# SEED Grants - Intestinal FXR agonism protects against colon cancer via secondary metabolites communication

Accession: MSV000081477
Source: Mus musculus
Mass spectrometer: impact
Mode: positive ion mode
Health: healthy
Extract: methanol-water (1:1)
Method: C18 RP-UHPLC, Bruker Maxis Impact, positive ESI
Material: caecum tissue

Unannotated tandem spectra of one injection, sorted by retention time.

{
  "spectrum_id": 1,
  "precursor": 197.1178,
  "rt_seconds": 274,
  "mz": [138.063, 140.936, 152.062, 153.073, 154.074, 155.084, 155.114, 156.066, 156.088, 165.073, 166.072, 168.099, 169.095, 180.081, 181.090, 182.094, 183.094, 195.103, 197.118],
  "intensity": [4, 3, 7, 4, 28, 64, 4, 3, 6, 5, 8, 4, 3, 7, 31, 34, 6, 17, 100]
}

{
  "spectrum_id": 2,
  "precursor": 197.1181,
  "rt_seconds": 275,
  "mz": [93.072, 107.073, 110.960, 126.093, 131.004, 138.962, 147.105, 150.086, 152.065, 153.063, 154.044, 154.077, 155.083, 155.139, 156.086, 165.069, 166.085, 167.076, 168.092, 181.086, 181.119, 182.094, 183.098, 189.027, 195.105, 197.118],
  "intensity": [7, 6, 6, 7, 6, 7, 6, 7, 9, 22, 6, 36, 90, 8, 23, 9, 11, 24, 12, 50, 9, 90, 30, 5, 5, 100]
}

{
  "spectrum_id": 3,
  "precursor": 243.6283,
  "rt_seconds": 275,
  "mz": [91.051, 99.063, 107.074, 116.050, 128.051, 129.067, 144.043, 145.047, 146.058, 153.065, 154.077, 155.086, 156.081, 158.064, 162.052, 166.076, 168.089, 169.085, 170.077, 172.039, 173.042, 175.050, 180.078, 181.087, 182.097, 183.103, 184.106, 185.106, 188.036, 196.110, 197.118, 198.123, 199.125, 200.067, 200.105, 201.108],
  "intensity": [6, 6, 4, 10, 3, 3, 5, 4, 6, 2, 5, 5, 4, 3, 7, 7, 3, 2, 4, 26, 4, 2, 3, 9, 29, 100, 18, 4, 3, 8, 86, 22, 8, 2, 12, 2]
}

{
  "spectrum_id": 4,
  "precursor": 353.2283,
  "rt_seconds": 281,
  "mz": [93.069, 105.072, 106.043, 107.083, 109.067, 110.974, 118.099, 119.084, 120.082, 121.097, 126.124, 133.103, 135.082, 145.102, 145.117, 159.114, 166.147, 167.084, 174.902, 181.101, 183.117, 185.131, 191.139, 195.095, 211.097, 211.149, 213.161, 217.147, 269.097, 275.197, 311.057, 313.207, 335.215, 335.261, 337.174, 353.229],
  "intensity": [6, 5, 5, 6, 5, 5, 5, 5, 5, 7, 5, 8, 6, 7, 8, 11, 5, 5, 5, 7, 6, 7, 7, 10, 5, 5, 16, 6, 10, 12, 5, 5, 5, 7, 5, 100]
}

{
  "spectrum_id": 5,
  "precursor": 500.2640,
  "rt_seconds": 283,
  "mz": [196.111, 197.118, 198.121, 210.127, 211.133, 212.137, 213.141, 485.240, 500.263],
  "intensity": [4, 36, 5, 9, 100, 16, 1, 2, 23]
}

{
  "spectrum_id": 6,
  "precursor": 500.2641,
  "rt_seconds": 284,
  "mz": [183.103, 184.087, 196.111, 197.118, 198.122, 210.091, 210.127, 211.097, 211.134, 212.101, 212.137, 213.142, 485.242, 500.263],
  "intensity": [3, 2, 8, 54, 7, 4, 13, 50, 100, 7, 15, 1, 2, 15]
}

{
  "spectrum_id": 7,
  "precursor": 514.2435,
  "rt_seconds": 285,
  "mz": [179.093, 182.096, 183.102, 184.086, 224.107, 225.113, 226.116],
  "intensity": [2, 4, 30, 7, 11, 100, 12]
}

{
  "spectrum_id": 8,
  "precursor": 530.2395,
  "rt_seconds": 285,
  "mz": [97.067, 156.074, 182.096, 183.102, 184.087, 196.112, 197.119, 198.120, 211.098, 217.107, 224.109, 225.113, 226.115, 227.119, 241.108, 528.331],
  "intensity": [1, 3, 4, 29, 9, 1, 4, 1, 3, 1, 12, 100, 17, 1, 6, 1]
}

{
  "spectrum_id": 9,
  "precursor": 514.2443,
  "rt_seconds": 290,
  "mz": [182.098, 183.103, 184.088, 185.090, 224.106, 225.113, 226.116],
  "intensity": [3, 24, 8, 1, 11, 100, 15]
}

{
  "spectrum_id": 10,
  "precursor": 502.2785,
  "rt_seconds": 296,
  "mz": [131.985, 179.092, 182.103, 183.102, 184.102, 191.101, 196.111, 197.118, 198.122, 210.091, 210.127, 211.097, 211.133, 212.100, 212.137, 213.101, 442.216, 486.256, 487.260, 500.261, 502.281],
  "intensity": [1, 2, 1, 13, 4, 1, 3, 31, 3, 7, 3, 100, 23, 19, 3, 4, 1, 1, 2, 1, 14]
}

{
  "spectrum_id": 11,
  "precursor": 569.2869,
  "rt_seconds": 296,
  "mz": [110.073, 112.090, 125.958, 139.007, 149.007, 158.052, 175.033, 178.077, 183.097, 197.118, 208.097, 211.092, 217.101, 225.118, 226.069, 228.186, 263.054, 278.138, 297.160, 305.185, 309.202, 329.145, 336.246, 337.113, 351.121, 369.695, 378.205, 410.187, 411.212, 418.097, 453.298, 489.326, 493.237, 555.306, 566.308, 569.289],
  "intensity": [7, 6, 5, 6, 5, 5, 5, 6, 14, 6, 5, 6, 5, 8, 6, 5, 6, 15, 13, 5, 5, 12, 6, 5, 5, 5, 5, 5, 5, 6, 8, 5, 5, 6, 10, 100]
}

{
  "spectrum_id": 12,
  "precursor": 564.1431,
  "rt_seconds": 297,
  "mz": [88.049, 146.027, 154.048, 158.152, 159.063, 176.120, 197.128, 207.115, 209.105, 211.098, 216.136, 225.152, 229.047, 271.138, 278.090, 288.035, 291.091, 291.175, 345.699, 392.201, 413.306, 414.302, 416.142, 436.164, 446.125, 447.140, 503.138, 504.152, 505.132, 506.131, 507.136, 556.896, 562.094, 562.140, 562.367, 564.143],
  "intensity": [3, 2, 3, 2, 2, 3, 3, 3, 3, 10, 3, 3, 3, 2, 2, 3, 5, 3, 3, 3, 6, 3, 2, 2, 6, 3, 6, 5, 50, 13, 5, 2, 3, 4, 3, 100]
}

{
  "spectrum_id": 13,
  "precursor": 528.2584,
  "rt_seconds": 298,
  "mz": [109.101, 129.141, 130.047, 139.053, 142.029, 182.096, 183.102, 184.085, 184.107, 197.117, 199.112, 211.109, 224.103, 225.113, 233.107, 238.121, 239.129, 240.132, 241.108, 241.130, 251.177, 255.089, 260.183, 260.976, 264.085, 285.258, 311.133, 443.055, 445.197, 447.236, 463.218, 465.254, 468.108, 483.258, 511.253, 512.223],
  "intensity": [4, 3, 3, 3, 4, 4, 48, 7, 12, 6, 3, 3, 5, 17, 3, 14, 100, 17, 4, 4, 5, 5, 3, 3, 4, 3, 4, 3, 6, 5, 3, 8, 3, 5, 5, 4]
}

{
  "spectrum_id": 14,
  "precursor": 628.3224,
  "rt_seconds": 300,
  "mz": [110.071, 120.084, 127.085, 129.101, 136.077, 158.964, 173.089, 183.102, 184.106, 185.104, 189.119, 193.064, 197.108, 208.077, 209.082, 210.084, 211.130, 217.098, 224.107, 225.111, 268.195, 329.118, 339.202, 354.180, 355.189, 356.188, 507.275, 513.041, 539.287, 540.302, 573.174, 577.914, 589.420, 610.842, 625.038, 628.330],
  "intensity": [3, 1, 3, 2, 2, 2, 3, 58, 8, 2, 1, 2, 2, 10, 100, 22, 2, 1, 2, 3, 1, 2, 2, 2, 9, 3, 2, 1, 1, 2, 2, 2, 1, 2, 3, 2]
}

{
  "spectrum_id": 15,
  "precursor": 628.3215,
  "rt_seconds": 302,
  "mz": [86.098, 130.086, 132.990, 173.089, 184.004, 187.145, 196.113, 197.118, 198.124, 200.139, 203.072, 209.079, 211.135, 224.108, 225.113, 263.122, 279.143, 285.140, 306.195, 313.158, 329.131, 335.226, 355.187, 378.159, 390.236, 437.127, 453.325, 488.237, 508.193, 532.284, 556.260, 573.261, 604.854, 611.262, 625.039, 626.034],
  "intensity": [6, 5, 9, 8, 5, 6, 14, 100, 11, 5, 6, 21, 14, 7, 23, 5, 5, 6, 6, 8, 6, 5, 6, 5, 6, 8, 5, 6, 6, 5, 5, 6, 6, 6, 12, 6]
}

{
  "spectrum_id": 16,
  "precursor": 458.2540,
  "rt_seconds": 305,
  "mz": [179.091, 181.085, 182.095, 183.103, 184.106],
  "intensity": [3, 2, 14, 100, 16]
}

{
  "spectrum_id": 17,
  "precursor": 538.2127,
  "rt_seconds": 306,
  "mz": [94.070, 111.091, 156.093, 161.079, 166.053, 179.090, 180.096, 182.096, 183.103, 184.106, 196.985, 197.118, 200.022, 211.117, 212.129, 253.189, 262.053, 263.059, 264.063, 265.056, 277.214, 296.935, 337.249, 351.153, 360.083, 369.197, 373.077, 387.257, 394.231, 404.061, 427.195, 442.206, 461.214, 466.248, 486.359, 519.281],
  "intensity": [1, 1, 1, 2, 2, 2, 2, 9, 100, 13, 1, 1, 1, 1, 1, 1, 5, 50, 8, 2, 1, 1, 2, 1, 1, 1, 1, 2, 1, 1, 1, 1, 1, 1, 1, 1]
}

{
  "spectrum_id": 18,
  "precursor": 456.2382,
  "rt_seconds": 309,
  "mz": [182.096, 183.103, 184.105, 207.120],
  "intensity": [11, 100, 14, 1]
}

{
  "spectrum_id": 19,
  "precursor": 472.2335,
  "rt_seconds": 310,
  "mz": [95.113, 111.026, 123.025, 127.075, 131.085, 136.917, 145.102, 147.080, 166.076, 173.137, 177.075, 179.090, 181.104, 183.102, 184.106, 191.088, 195.105, 199.097, 200.102, 201.133, 207.120, 208.133, 209.052, 209.118, 217.072, 219.084, 221.130, 237.090, 260.062, 274.143, 299.192, 304.238, 317.193, 335.194, 375.817, 456.260],
  "intensity": [10, 14, 26, 10, 17, 8, 12, 13, 10, 15, 16, 13, 19, 100, 22, 11, 14, 78, 21, 20, 90, 11, 11, 9, 9, 18, 14, 17, 8, 29, 11, 11, 11, 17, 9, 11]
}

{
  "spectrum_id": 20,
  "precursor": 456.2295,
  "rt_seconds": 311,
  "mz": [95.085, 105.070, 107.087, 111.031, 123.027, 135.027, 137.040, 145.099, 149.039, 149.093, 151.060, 163.147, 165.074, 169.102, 181.101, 182.095, 183.103, 183.160, 184.106, 185.104, 196.111, 203.175, 207.120, 207.151, 208.125, 219.084, 245.163, 273.163, 298.165, 303.234, 317.191, 333.160, 335.201, 336.198, 338.150, 353.197],
  "intensity": [5, 2, 6, 3, 22, 3, 4, 3, 3, 2, 5, 2, 4, 4, 3, 20, 100, 3, 10, 3, 2, 4, 18, 2, 4, 3, 2, 4, 2, 4, 6, 2, 6, 3, 2, 5]
}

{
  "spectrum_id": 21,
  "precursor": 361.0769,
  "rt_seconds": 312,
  "mz": [83.048, 100.969, 105.031, 105.077, 111.082, 121.102, 150.100, 187.028, 192.884, 212.029, 215.164, 216.129, 239.920, 240.053, 246.076, 258.072, 270.241, 276.098, 277.106, 286.088, 293.998, 302.078, 304.098, 320.087, 321.094, 328.060, 329.069, 330.078, 331.076, 346.071, 348.086, 349.091, 350.088, 359.198, 359.256, 361.076],
  "intensity": [2, 2, 1, 1, 1, 1, 1, 1, 1, 2, 1, 1, 1, 1, 1, 1, 2, 2, 2, 1, 1, 4, 3, 2, 2, 2, 1, 4, 2, 2, 100, 17, 4, 1, 1, 7]
}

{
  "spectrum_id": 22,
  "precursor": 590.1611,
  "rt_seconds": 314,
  "mz": [107.050, 120.080, 183.102, 196.112, 197.077, 197.118, 198.122, 208.115, 209.120, 358.067, 390.044, 409.158, 425.113, 465.260, 472.136, 486.255, 487.256, 517.125, 518.135, 529.152, 530.153, 531.065, 531.149, 532.151, 533.150, 545.160, 588.160, 590.160],
  "intensity": [3, 1, 1, 7, 1, 47, 5, 1, 1, 2, 1, 1, 1, 1, 4, 1, 1, 1, 1, 4, 1, 1, 52, 18, 3, 1, 7, 100]
}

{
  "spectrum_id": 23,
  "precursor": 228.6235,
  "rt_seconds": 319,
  "mz": [92.063, 103.057, 116.063, 119.004, 129.028, 129.069, 130.037, 131.045, 131.061, 132.047, 133.062, 135.064, 136.073, 146.061, 147.042, 156.042, 156.090, 159.066, 162.029, 163.059, 165.071, 166.033, 166.074, 167.077, 168.082, 169.085, 170.097, 180.082, 181.088, 182.095, 183.102, 184.109, 199.074, 200.069, 210.094, 221.102],
  "intensity": [3, 4, 3, 3, 4, 2, 3, 3, 3, 3, 3, 4, 3, 8, 10, 3, 3, 4, 3, 3, 8, 3, 23, 8, 6, 5, 3, 5, 10, 24, 100, 7, 27, 3, 3, 3]
}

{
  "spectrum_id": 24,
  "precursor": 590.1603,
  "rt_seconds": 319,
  "mz": [113.067, 120.054, 121.097, 137.083, 156.081, 177.083, 183.103, 183.127, 184.107, 196.113, 197.118, 198.123, 207.104, 209.082, 210.084, 211.132, 221.093, 249.037, 289.051, 303.163, 314.130, 315.127, 409.167, 472.135, 473.140, 507.375, 518.144, 529.145, 531.151, 532.149, 533.144, 536.996, 537.425, 559.022, 588.158, 590.158],
  "intensity": [1, 2, 1, 2, 1, 2, 5, 1, 2, 3, 11, 2, 3, 5, 4, 4, 1, 2, 1, 5, 1, 2, 2, 3, 2, 2, 2, 5, 45, 15, 2, 1, 1, 1, 3, 100]
}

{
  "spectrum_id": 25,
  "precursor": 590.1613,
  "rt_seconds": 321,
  "mz": [99.081, 123.084, 128.096, 131.086, 151.073, 157.098, 176.064, 183.098, 187.121, 193.109, 197.120, 211.099, 211.134, 213.042, 274.142, 303.154, 319.176, 357.161, 383.253, 389.224, 409.171, 422.161, 453.263, 459.316, 472.137, 481.238, 517.125, 518.135, 529.154, 531.150, 532.149, 533.149, 548.313, 571.379, 588.164, 590.160],
  "intensity": [2, 2, 2, 2, 2, 2, 2, 4, 2, 2, 5, 2, 10, 2, 2, 3, 2, 2, 2, 2, 2, 2, 2, 2, 6, 2, 3, 2, 4, 49, 18, 4, 2, 2, 5, 100]
}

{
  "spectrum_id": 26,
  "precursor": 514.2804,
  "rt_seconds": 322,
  "mz": [93.069, 119.055, 128.116, 165.120, 167.025, 183.101, 187.147, 189.069, 196.109, 197.116, 200.123, 209.114, 211.132, 212.107, 213.113, 214.115, 218.010, 224.113, 225.112, 226.122, 227.128, 228.135, 229.089, 245.132, 275.140, 300.065, 301.157, 335.096, 364.193, 406.340, 424.251, 467.235, 505.764, 511.298, 512.303, 514.280],
  "intensity": [5, 5, 6, 6, 6, 7, 6, 5, 35, 21, 6, 7, 23, 26, 90, 6, 6, 6, 47, 16, 100, 5, 22, 6, 5, 5, 5, 5, 5, 8, 6, 9, 7, 7, 17, 82]
}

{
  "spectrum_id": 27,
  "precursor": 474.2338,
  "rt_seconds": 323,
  "mz": [93.072, 95.088, 109.104, 110.078, 127.078, 131.082, 133.102, 136.076, 144.045, 147.116, 157.104, 159.077, 163.113, 168.042, 173.108, 173.139, 175.111, 175.153, 180.110, 181.103, 183.106, 184.110, 187.059, 201.158, 207.121, 237.187, 267.194, 269.910, 275.205, 285.220, 303.228, 305.070, 397.267, 398.276, 471.285, 472.302],
  "intensity": [4, 3, 3, 4, 3, 6, 5, 4, 3, 4, 4, 4, 5, 4, 5, 4, 7, 3, 3, 5, 25, 7, 3, 3, 4, 3, 3, 5, 3, 4, 4, 3, 7, 4, 6, 100]
}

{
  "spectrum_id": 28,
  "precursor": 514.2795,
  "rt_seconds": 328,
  "mz": [80.960, 95.087, 99.980, 147.110, 149.966, 151.074, 181.104, 183.107, 184.107, 189.095, 191.087, 196.111, 197.117, 198.122, 199.095, 210.126, 211.133, 211.208, 212.138, 225.110, 225.137, 226.118, 241.154, 242.113, 244.062, 258.236, 314.202, 353.678, 354.227, 405.124, 409.163, 421.226, 459.212, 511.362, 512.389, 514.279],
  "intensity": [2, 3, 2, 3, 2, 2, 3, 5, 3, 2, 2, 6, 13, 3, 3, 14, 100, 2, 17, 5, 3, 2, 2, 2, 2, 2, 2, 2, 2, 2, 2, 3, 2, 2, 2, 16]
}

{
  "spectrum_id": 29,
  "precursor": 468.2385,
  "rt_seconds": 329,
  "mz": [109.103, 182.093, 183.100, 195.101, 196.111, 197.118, 198.120, 199.130, 409.158, 413.305, 468.242],
  "intensity": [1, 2, 5, 2, 10, 100, 13, 1, 1, 2, 2]
}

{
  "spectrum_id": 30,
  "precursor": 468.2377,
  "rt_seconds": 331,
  "mz": [108.093, 174.187, 175.149, 179.103, 182.098, 183.102, 184.112, 196.112, 197.119, 198.121, 209.084, 210.139, 240.952, 258.181, 274.978, 285.206, 292.284, 305.079, 319.201, 335.227, 337.249, 338.411, 344.207, 351.187, 357.221, 391.195, 413.237, 414.236, 424.277, 431.245, 432.240, 436.137, 449.254, 450.264, 453.241, 466.315],
  "intensity": [4, 4, 4, 3, 7, 17, 5, 9, 100, 11, 4, 3, 4, 3, 4, 3, 4, 3, 5, 3, 4, 3, 4, 4, 4, 3, 9, 4, 3, 26, 5, 3, 14, 9, 4, 3]
}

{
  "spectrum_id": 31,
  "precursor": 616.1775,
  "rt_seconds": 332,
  "mz": [497.135, 498.149, 499.153, 523.294, 543.150, 544.154, 555.162, 556.174, 557.102, 557.162, 558.164, 559.168, 614.179, 616.176],
  "intensity": [1, 3, 1, 1, 1, 1, 2, 1, 1, 37, 14, 2, 6, 100]
}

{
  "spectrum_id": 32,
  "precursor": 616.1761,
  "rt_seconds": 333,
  "mz": [498.148, 499.155, 543.147, 544.151, 555.165, 556.167, 557.162, 558.166, 559.169, 614.180, 616.175],
  "intensity": [3, 1, 1, 1, 3, 1, 45, 15, 3, 6, 100]
}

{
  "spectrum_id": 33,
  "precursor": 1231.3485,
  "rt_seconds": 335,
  "mz": [84.081, 86.099, 120.081, 136.078, 138.052, 159.090, 168.065, 187.142, 190.071, 197.124, 204.091, 230.114, 270.140, 359.171, 428.196, 491.267, 498.149, 499.142, 542.143, 560.151, 569.188, 571.127, 571.177, 572.185, 573.185, 598.165, 613.187, 614.180, 615.098, 615.169, 616.174, 617.176, 618.185, 1192.637, 1229.347, 1231.340],
  "intensity": [4, 3, 7, 3, 3, 5, 3, 3, 3, 3, 6, 2, 2, 3, 2, 3, 5, 5, 3, 3, 4, 3, 14, 8, 5, 4, 4, 5, 3, 100, 72, 16, 3, 3, 8, 47]
}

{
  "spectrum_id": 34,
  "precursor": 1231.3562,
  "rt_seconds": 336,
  "mz": [120.081, 126.054, 129.103, 130.069, 136.073, 138.054, 159.090, 161.089, 168.069, 203.119, 204.087, 226.121, 226.158, 228.142, 229.100, 249.102, 289.116, 351.130, 366.138, 404.907, 431.223, 455.245, 571.174, 572.173, 613.165, 614.168, 615.165, 616.175, 617.171, 618.185, 682.382, 990.935, 1085.852, 1114.544, 1127.911, 1231.340],
  "intensity": [11, 8, 9, 6, 9, 10, 8, 6, 8, 6, 22, 6, 6, 6, 7, 6, 7, 6, 6, 6, 6, 7, 25, 13, 11, 7, 100, 79, 24, 11, 6, 7, 6, 8, 7, 49]
}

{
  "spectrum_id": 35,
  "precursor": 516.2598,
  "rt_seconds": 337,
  "mz": [92.047, 120.085, 124.064, 131.019, 133.104, 134.031, 137.100, 146.074, 147.070, 149.103, 171.121, 187.113, 187.148, 196.110, 197.122, 198.089, 198.122, 199.097, 200.080, 200.100, 210.129, 210.155, 211.134, 212.137, 215.177, 227.124, 240.104, 241.108, 242.110, 243.115, 281.827, 369.130, 386.188, 444.264, 496.262, 514.264],
  "intensity": [2, 2, 2, 2, 2, 2, 2, 2, 2, 2, 2, 2, 2, 3, 15, 5, 8, 37, 3, 5, 7, 2, 100, 10, 2, 2, 12, 75, 19, 3, 2, 2, 2, 2, 2, 2]
}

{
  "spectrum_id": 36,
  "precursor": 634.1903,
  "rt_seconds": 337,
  "mz": [150.063, 167.108, 175.144, 187.956, 189.159, 197.115, 211.031, 279.174, 289.181, 299.147, 300.162, 344.113, 360.028, 368.047, 378.152, 393.213, 421.067, 428.058, 430.190, 431.253, 456.951, 492.802, 515.503, 557.167, 558.180, 577.183, 583.111, 590.330, 611.871, 614.175, 616.179, 616.314, 617.118, 617.181, 618.179, 622.028],
  "intensity": [5, 4, 5, 5, 4, 14, 5, 5, 4, 5, 4, 9, 5, 6, 5, 4, 5, 5, 4, 7, 5, 5, 5, 29, 6, 4, 7, 5, 5, 14, 100, 5, 5, 46, 10, 6]
}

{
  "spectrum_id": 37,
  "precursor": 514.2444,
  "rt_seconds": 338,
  "mz": [159.066, 197.119, 198.090, 199.097, 200.101, 210.128, 211.134, 212.140, 223.100, 240.102, 241.108, 242.112, 243.113],
  "intensity": [2, 5, 5, 65, 9, 1, 16, 3, 1, 7, 100, 12, 2]
}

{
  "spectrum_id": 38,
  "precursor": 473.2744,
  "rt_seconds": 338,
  "mz": [123.025, 182.095, 183.103, 184.105, 196.112, 197.118, 198.121, 199.123, 207.118, 233.136, 435.249],
  "intensity": [1, 2, 7, 1, 13, 100, 16, 3, 2, 1, 1]
}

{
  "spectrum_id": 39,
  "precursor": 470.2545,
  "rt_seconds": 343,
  "mz": [182.095, 183.102, 184.106, 196.112, 197.118, 198.121, 470.254],
  "intensity": [2, 10, 1, 14, 100, 18, 3]
}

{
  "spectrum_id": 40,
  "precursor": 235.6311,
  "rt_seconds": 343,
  "mz": [106.065, 118.068, 131.073, 135.069, 146.062, 147.047, 154.081, 156.091, 162.054, 163.061, 164.070, 166.075, 167.080, 168.082, 169.089, 170.098, 171.105, 174.053, 180.079, 181.091, 182.097, 183.102, 184.107, 185.113, 196.112, 197.118, 198.123],
  "intensity": [2, 1, 2, 2, 2, 3, 2, 1, 2, 6, 2, 6, 2, 2, 4, 1, 2, 2, 4, 6, 15, 100, 11, 2, 5, 34, 9]
}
